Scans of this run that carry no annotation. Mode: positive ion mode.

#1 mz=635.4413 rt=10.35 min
peaks = {107.9617: 47, 117.0897: 42, 149.0966: 56, 159.1207: 44, 198.0661: 48, 206.1693: 43, 214.1060: 48, 223.0645: 54, 232.0617: 48, 261.9861: 51, 335.2489: 44, 365.0829: 44, 466.7428: 46, 469.1899: 43, 509.3050: 61, 551.2791: 44, 633.4211: 60, 635.4415: 999}

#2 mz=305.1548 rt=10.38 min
peaks = {124.0892: 104, 134.1003: 107, 135.0505: 77, 135.0898: 74, 140.0307: 76, 170.0095: 79, 172.0844: 88, 177.1071: 77, 178.0715: 89, 179.0784: 76, 184.0396: 76, 238.1216: 94, 246.2273: 92, 262.0858: 77, 265.0876: 80, 274.1540: 85, 287.0875: 77, 305.1535: 999}

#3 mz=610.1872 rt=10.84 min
peaks = {149.0447: 223, 167.0571: 192, 221.0850: 306, 222.0855: 192, 239.0967: 422, 240.0977: 185, 267.0038: 223, 281.0516: 105, 285.0116: 370, 286.0128: 127, 299.0613: 451, 300.0641: 124, 344.9740: 166, 355.0722: 999, 356.0717: 357, 400.9907: 116, 415.0453: 122, 420.9903: 96}

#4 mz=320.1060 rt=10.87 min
peaks = {103.0544: 104, 117.0637: 83, 135.1060: 79, 159.1108: 72, 160.1147: 132, 162.1192: 75, 176.1449: 413, 177.1552: 71, 196.1017: 79, 198.1170: 88, 207.1159: 71, 220.0942: 88, 248.1143: 76, 252.1172: 999, 253.1172: 124, 254.1138: 140, 262.1225: 71, 318.2358: 104}

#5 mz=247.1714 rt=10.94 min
peaks = {83.0611: 64, 93.0746: 101, 107.0621: 260, 117.0606: 71, 124.0904: 999, 125.0886: 111, 147.0708: 78, 148.0893: 243, 149.0911: 79, 150.1074: 65, 164.1014: 61, 164.1396: 66, 165.1187: 202, 165.1499: 75, 188.0975: 70, 200.1249: 71, 206.1425: 77, 218.0746: 71}

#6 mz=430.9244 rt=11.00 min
peaks = {90.9781: 524, 123.9725: 76, 156.9512: 82, 158.9675: 999, 170.0362: 81, 184.8913: 76, 200.8718: 101, 222.0099: 96, 226.8199: 110, 226.9568: 848, 248.1826: 99, 261.0458: 76, 264.1322: 102, 267.0580: 81, 277.2217: 76, 295.2043: 95, 330.0883: 81, 428.2577: 84}

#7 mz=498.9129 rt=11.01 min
peaks = {90.9787: 357, 128.0164: 89, 150.0958: 80, 158.9689: 999, 159.9780: 77, 162.0203: 103, 175.0076: 68, 184.8935: 180, 185.1692: 76, 193.9998: 67, 198.0611: 73, 216.9373: 76, 226.9571: 728, 227.9742: 81, 250.8867: 68, 274.1385: 71, 347.2022: 80, 496.8611: 78}

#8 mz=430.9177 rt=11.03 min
peaks = {90.9776: 452, 123.0916: 51, 135.0114: 48, 148.9366: 48, 158.9670: 999, 159.9678: 45, 161.0478: 38, 184.8963: 43, 198.1032: 42, 215.9990: 37, 226.9530: 589, 263.0376: 37, 268.0641: 60, 294.9446: 37, 311.2979: 37, 344.0705: 37, 348.1094: 39, 372.0320: 37}

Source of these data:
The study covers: Homo sapiens, Rattus norvegicus
MS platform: maXis
Preparation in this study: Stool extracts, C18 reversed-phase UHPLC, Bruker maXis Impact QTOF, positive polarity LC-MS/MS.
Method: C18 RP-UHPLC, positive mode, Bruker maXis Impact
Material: stool
Data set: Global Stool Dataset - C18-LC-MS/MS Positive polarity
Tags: Stool
